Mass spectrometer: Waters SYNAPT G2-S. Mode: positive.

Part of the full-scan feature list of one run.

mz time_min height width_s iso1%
296.295 11.61 1.2e3 7 -
397.169 11.61 1.1e3 44 30
181.118 11.61 7.8e2 7 -
289.154 11.64 6.0e3 7 -
98.977 11.64 4.4e3 7 -
155.041 11.64 2.7e3 6 -
267.171 11.64 2.6e3 6 -
211.106 11.64 2.4e3 7 -
140.990 11.64 4.9e2 76 -
235.167 11.67 9.1e3 9 -
284.295 11.67 1.1e3 23 -
99.505 11.67 6.8e2 61 -
161.091 11.71 6.7e3 9 -
249.183 11.71 4.6e3 9 -
133.058 11.71 1.7e3 9 -
176.114 11.71 1.1e3 7 -
177.122 11.71 1.0e3 11 15
313.164 11.71 8.6e2 13 -
371.190 11.71 8.5e2 27 -
287.199 11.71 7.9e2 9 -
413.145 11.71 6.7e2 29 -
587.886 11.71 6.6e2 9 -
215.886 11.71 6.6e2 15 -
159.111 11.71 6.6e2 9 -
609.401 11.71 5.4e2 9 -
275.109 11.74 3.6e3 9 -
209.151 11.74 1.8e3 7 -
565.369 11.74 1.1e3 9 -
241.214 11.74 9.8e2 9 -
311.296 11.74 8.0e2 17 -
145.095 11.74 5.8e2 7 -
117.063 11.74 5.0e2 9 -
207.171 11.74 4.8e2 15 -
457.301 11.79 2.4e3 9 -
521.340 11.79 1.7e3 9 38
283.078 11.79 1.7e3 17 -
357.173 11.79 1.6e3 33 39
297.218 11.79 9.2e2 11 -
605.368 11.79 6.6e2 27 -
981.643 11.79 5.4e2 9 -
263.196 11.79 4.9e2 22 -
936.609 11.83 2.2e3 9 55
105.063 11.83 1.3e3 11 -
477.312 11.83 1.2e3 9 -
832.539 11.83 7.1e2 8 -
892.581 11.86 5.0e3 8 42
577.222 11.86 3.4e3 8 26
561.246 11.86 2.1e3 8 -
377.212 11.86 1.6e3 17 -
400.386 11.86 1.4e3 6 31
556.290 11.86 1.2e3 8 -
118.059 11.86 9.5e2 24 -
962.467 11.86 7.6e2 9 64
365.140 11.89 3.1e4 11 20
381.115 11.89 7.9e3 9 23
848.551 11.89 7.5e3 9 43
325.214 11.89 3.6e3 11 22
163.070 11.89 3.4e3 11 9
105.027 11.89 2.6e3 13 -
479.283 11.89 1.4e3 17 41
495.259 11.89 9.1e2 15 -
251.089 11.89 5.6e2 18 -
804.522 11.93 6.0e3 9 51
760.495 11.93 2.8e3 9 51
371.187 11.93 9.2e2 11 -
309.203 11.93 6.5e2 11 -
962.451 11.93 5.3e2 9 91
109.094 11.93 5.0e2 33 -
399.257 11.98 3.0e4 7 -
395.212 11.98 9.7e3 11 22
421.240 11.98 9.4e3 9 -
489.221 11.98 8.8e3 11 22
505.196 11.98 8.5e3 13 27
299.162 11.98 5.9e3 9 -
437.214 11.98 5.6e3 9 -
484.263 11.98 3.4e3 19 25
716.463 11.98 1.5e3 9 -
199.068 11.98 1.5e3 11 -
467.237 11.98 1.2e3 13 -
672.438 11.98 7.2e2 9 -
335.128 12.01 8.5e4 9 18
351.103 12.01 3.0e4 11 20
149.018 12.01 1.7e4 9 7
91.047 12.01 2.3e3 9 -
276.052 12.01 2.1e3 6 -
163.034 12.01 2.0e3 11 -
121.022 12.01 1.6e3 6 -
444.340 12.01 1.6e3 6 -
205.082 12.01 1.5e3 6 -
177.086 12.01 1.5e3 6 -
225.109 12.01 8.6e2 19 -
219.987 12.01 5.8e2 13 -
361.239 12.05 2.7e3 6 -
405.267 12.05 2.7e3 8 28
313.236 12.05 2.5e3 8 -
269.208 12.05 1.8e3 8 -
383.285 12.05 1.3e3 6 -
329.210 12.05 1.2e3 8 -
271.151 12.05 1.1e3 6 -
427.313 12.05 1.1e3 8 -
219.171 12.08 7.7e2 24 -
388.398 12.11 3.2e3 7 25
823.353 12.11 6.0e2 25 50
123.111 12.11 5.3e2 43 -
301.141 12.20 2.2e4 9 -
273.183 12.20 4.8e3 13 23
317.117 12.20 2.4e3 11 -
121.022 12.20 1.2e3 9 -
273.185 12.23 2.8e3 10 -
277.214 12.23 6.8e2 30 -
577.219 12.23 5.6e2 23 -
255.232 12.23 5.1e2 19 -
252.157 12.27 1.2e3 7 -
271.190 12.27 7.1e2 7 -
790.582 12.30 6.9e2 10 -
181.117 12.30 6.3e2 14 -
746.554 12.32 3.0e3 8 39
369.355 12.32 8.7e2 32 -
228.230 12.32 6.3e2 9 -
658.495 12.35 5.9e3 7 40
702.525 12.35 4.2e3 10 43
378.267 12.35 7.5e2 10 -
295.187 12.35 7.2e2 12 -
570.438 12.40 9.5e3 7 30
614.467 12.40 8.5e3 9 28
575.118 12.40 6.0e3 9 27
597.102 12.40 3.7e3 10 36
613.076 12.40 3.3e3 9 -
592.147 12.40 2.3e3 9 -
453.795 12.40 1.7e3 11 -
810.591 12.40 1.5e3 12 -
635.398 12.40 1.4e3 7 -
679.424 12.40 8.6e2 7 -
615.461 12.40 6.7e2 18 -
661.206 12.40 6.5e2 8 -
526.409 12.44 4.9e3 11 39
766.559 12.44 1.8e3 9 32
547.340 12.44 1.2e3 7 -
531.365 12.44 7.0e2 8 -
482.380 12.47 2.2e3 8 -
722.532 12.47 1.7e3 6 46
487.335 12.47 1.2e3 7 -
503.309 12.47 1.0e3 5 -
509.382 12.47 8.9e2 7 -
227.198 12.50 3.8e3 14 18
678.503 12.50 1.6e3 7 35
443.307 12.50 1.0e3 12 -
668.641 12.50 9.7e2 32 -
465.355 12.50 8.6e2 5 -
399.278 12.50 7.3e2 7 -
215.123 12.50 6.9e2 18 -
634.473 12.52 2.0e3 7 36
265.251 12.52 7.1e2 11 -
284.296 12.52 6.9e2 18 -
283.224 12.56 2.8e3 7 -
590.444 12.56 2.6e3 9 -
228.229 12.56 2.2e3 9 -
546.415 12.56 2.2e3 7 29
291.231 12.56 8.5e2 25 -
283.263 12.56 5.6e2 40 -
299.200 12.56 5.5e2 7 -
368.429 12.59 4.0e3 8 38
327.253 12.59 2.8e3 12 -
270.278 12.59 2.5e3 8 -
117.063 12.59 2.2e3 8 -
502.386 12.59 1.2e3 10 -
503.389 12.59 8.8e2 7 -
458.355 12.59 6.9e2 12 -
331.226 12.65 2.7e3 8 -
313.215 12.65 1.5e3 29 21
375.254 12.65 1.0e3 14 -
391.232 12.65 8.8e2 13 -
639.636 12.65 6.7e2 27 -
419.285 12.65 5.9e2 12 -
255.208 12.65 5.2e2 31 -
550.447 12.67 9.3e2 13 32
329.192 12.67 5.2e2 25 -
155.124 12.70 2.2e3 115 -
614.506 12.70 6.3e2 30 -
703.524 12.70 4.9e2 18 -
457.285 12.73 6.8e2 24 -
708.588 12.76 1.4e3 26 32
638.629 12.76 1.3e3 27 -
236.165 12.76 6.8e2 79 -
78.992 12.76 6.1e2 15 -
273.221 12.76 6.1e2 31 -
709.589 12.76 5.5e2 27 -
309.205 12.79 8.2e3 7 -
839.322 12.79 1.4e3 42 -
642.463 12.79 7.1e2 9 -
103.949 12.85 1.4e3 114 -
101.958 12.85 7.1e2 30 -
214.249 12.85 5.4e2 26 -
98.954 12.88 8.0e3 76 -
139.982 12.88 5.9e3 68 11
124.958 12.88 1.7e3 53 -
165.986 12.88 8.0e2 49 -
823.346 12.88 5.9e2 128 66
128.112 12.88 5.3e2 69 -
297.240 12.92 6.0e3 13 14
115.958 12.92 1.4e3 32 -
99.505 12.92 9.5e2 19 -
87.997 12.92 6.0e2 22 -
732.571 12.92 5.4e2 13 -
675.541 12.92 4.8e2 28 -
592.154 12.92 4.8e2 22 -
251.045 12.95 4.6e3 8 -
228.230 12.95 1.5e3 17 -
105.947 12.95 8.3e2 117 -
126.953 12.95 6.6e2 45 -
117.953 12.95 5.5e2 28 -
305.246 12.95 5.0e2 32 -
606.486 12.98 7.0e2 28 72
100.950 13.02 3.2e3 85 -
556.459 13.02 1.0e3 7 -
672.553 13.02 9.5e2 11 -
419.290 13.02 8.5e2 11 -
70.058 13.02 6.3e2 87 -
152.076 13.02 5.7e2 89 -
840.336 13.02 5.5e2 21 -
143.975 13.02 5.4e2 38 -
81.037 13.02 5.2e2 21 -
512.429 13.07 1.7e3 7 -
99.962 13.07 1.1e3 49 -
182.957 13.07 9.5e2 76 -
137.981 13.07 7.9e2 44 -
98.064 13.07 6.7e2 114 -
363.314 13.11 5.6e3 6 -
341.270 13.11 4.7e3 9 24
153.108 13.11 4.3e3 115 -
151.092 13.11 4.1e3 101 12
407.343 13.11 3.5e3 6 -
385.298 13.11 2.5e3 6 -
97.962 13.11 2.2e3 89 -
424.370 13.11 1.4e3 6 -
170.090 13.11 9.0e2 42 -
664.533 13.11 8.2e2 32 52
164.113 13.11 8.1e2 27 -
677.499 13.11 7.5e2 19 -
133.079 13.11 6.1e2 15 -
165.071 13.11 5.6e2 105 -
113.101 13.11 5.4e2 77 -
326.217 13.11 5.1e2 88 -
357.244 13.14 2.2e3 11 -
135.061 13.14 9.8e2 53 -
312.327 13.14 6.5e2 53 -
459.282 13.14 5.8e2 23 -
126.096 13.21 2.1e3 114 13
176.088 13.21 1.3e3 65 -
143.953 13.21 9.3e2 40 -
140.076 13.21 8.7e2 93 -
113.065 13.21 5.8e2 17 -
100.503 13.21 5.3e2 38 -
269.098 13.26 1.1e5 11 16
111.085 13.26 3.8e3 113 -
112.080 13.26 3.5e3 102 -
241.066 13.26 3.3e3 11 -
163.092 13.26 2.4e3 101 -
150.097 13.26 1.8e3 86 -
141.953 13.26 1.7e3 40 -
184.029 13.26 1.5e3 7 -
884.704 13.26 1.5e3 15 29
453.795 13.26 1.3e3 57 -
213.032 13.26 1.1e3 9 -
179.124 13.26 1.1e3 95 -
122.958 13.26 1.0e3 66 -
83.053 13.26 7.0e2 15 -
147.060 13.26 6.2e2 31 -
166.109 13.26 5.9e2 17 -
229.138 13.26 4.9e2 17 -
165.108 13.30 2.0e3 93 -
167.124 13.30 1.1e3 108 -
125.076 13.30 9.1e2 83 -
139.092 13.30 9.0e2 87 -
519.346 13.30 5.6e2 15 -
193.103 13.30 5.4e2 103 -
208.151 13.30 5.3e2 49 -
703.573 13.30 5.3e2 62 -
599.459 13.33 9.2e2 31 -
217.116 13.33 7.0e2 42 -
701.434 13.33 5.8e2 19 -
658.496 13.36 6.0e2 27 -
146.974 13.36 5.8e2 76 -
664.555 13.40 1.5e3 13 37
327.233 13.40 1.3e3 17 -
144.976 13.40 1.1e3 122 -
719.550 13.40 9.8e2 30 -
219.132 13.40 8.8e2 59 -
717.532 13.40 5.2e2 19 -
245.149 13.40 5.0e2 54 -
311.256 13.43 6.6e3 13 19
901.457 13.43 3.0e3 9 -
917.436 13.43 2.7e3 11 -
355.285 13.43 1.6e3 15 -
152.113 13.43 1.0e3 58 -
123.085 13.43 9.3e2 68 -
568.494 13.43 8.0e2 11 -
125.084 13.43 6.2e2 29 -
216.121 13.43 6.0e2 97 -
125.064 13.43 5.2e2 97 -
136.081 13.49 2.5e3 112 -
663.477 13.49 1.3e3 59 -
691.522 13.49 8.5e2 44 -
297.217 13.49 7.2e2 46 -
169.139 13.49 6.9e2 108 -
524.465 13.49 6.9e2 9 -
167.087 13.49 6.3e2 89 -
178.104 13.52 1.6e3 89 -
187.093 13.52 6.7e2 86 -
195.118 13.52 5.8e2 36 -
176.113 13.52 5.3e2 66 -
840.323 13.52 5.2e2 61 -
193.140 13.52 4.9e2 106 -
419.380 13.55 1.1e3 10 -
97.069 13.55 1.1e3 105 -
162.097 13.55 8.8e2 58 -
233.149 13.55 6.6e2 93 -
593.362 13.55 5.1e2 38 -
174.085 13.59 1.8e3 46 -
536.179 13.59 6.9e2 43 -
180.119 13.62 1.5e3 72 -
95.053 13.62 9.6e2 65 -
395.211 13.62 9.6e2 29 -
720.553 13.62 6.2e2 46 -
664.538 13.62 6.2e2 8 -
108.049 13.62 5.8e2 34 -
135.086 13.62 5.0e2 82 -
110.064 13.65 3.7e3 114 -
840.676 13.65 2.7e3 17 50
441.306 13.65 2.6e3 85 29
192.120 13.65 1.9e3 93 -
137.076 13.65 1.8e3 78 -
494.578 13.65 1.3e3 9 -
164.089 13.65 9.9e2 11 -
191.125 13.65 8.0e2 58 -
284.237 13.65 6.4e2 79 -
221.148 13.65 5.8e2 32 -
160.081 13.65 5.8e2 40 -
684.593 13.65 5.2e2 19 -
179.102 13.65 5.1e2 34 -
203.101 13.65 5.0e2 48 -
270.278 13.71 1.0e4 9 18
841.676 13.71 1.2e3 23 -
181.104 13.71 1.1e3 53 -
208.152 13.71 5.9e2 48 -
467.382 13.71 4.9e2 17 -
139.117 13.71 4.9e2 36 -
537.176 13.71 4.8e2 27 -
194.136 13.74 1.8e3 65 -
282.278 13.74 1.5e3 13 -
113.064 13.74 9.0e2 61 -
171.144 13.74 7.1e2 46 -
231.132 13.74 7.0e2 65 -
132.049 13.74 6.1e2 76 -
719.562 13.74 5.7e2 21 -
747.595 13.74 5.1e2 13 -
142.091 13.74 5.1e2 17 -
677.460 13.74 5.0e2 45 -
220.152 13.74 4.8e2 112 -
550.644 13.77 6.8e3 17 42
640.609 13.77 2.8e3 10 43
190.104 13.77 1.6e3 104 -
114.096 13.77 1.1e3 79 -
215.100 13.77 6.7e2 48 -
548.439 13.77 6.0e2 17 42
146.066 13.77 5.2e2 27 -
177.108 13.81 1.7e3 96 -
133.057 13.81 1.4e3 74 -
111.072 13.81 1.1e3 89 -
140.112 13.81 1.1e3 115 -
583.488 13.81 8.9e2 30 -
689.558 13.81 6.0e2 55 -
745.567 13.81 4.9e2 47 -
610.596 13.84 1.7e3 11 45
217.117 13.84 9.4e2 49 -
206.136 13.84 8.2e2 58 -
120.049 13.84 6.9e2 55 -
271.096 13.84 6.5e2 29 -
677.488 13.84 5.1e2 13 -
413.273 13.87 5.8e3 11 28
429.248 13.87 3.8e3 11 20
175.093 13.87 2.8e3 69 -
149.076 13.87 2.7e3 106 -
148.081 13.87 1.6e3 100 -
161.077 13.87 1.3e3 88 -
204.120 13.87 1.1e3 79 -
149.017 13.87 9.4e2 19 -
200.088 13.87 5.7e2 85 -
174.072 13.87 5.3e2 72 -
121.070 13.87 5.2e2 54 -
703.517 13.87 5.2e2 17 -
208.115 13.87 5.1e2 55 -
179.088 13.87 5.0e2 72 -
196.151 13.87 4.9e2 23 -
215.103 13.87 4.9e2 31 -
124.080 13.93 5.2e3 108 -
409.278 13.93 2.2e3 13 20
176.089 13.93 1.1e3 45 -
181.140 13.93 6.6e2 50 -
176.100 13.93 6.2e2 93 -
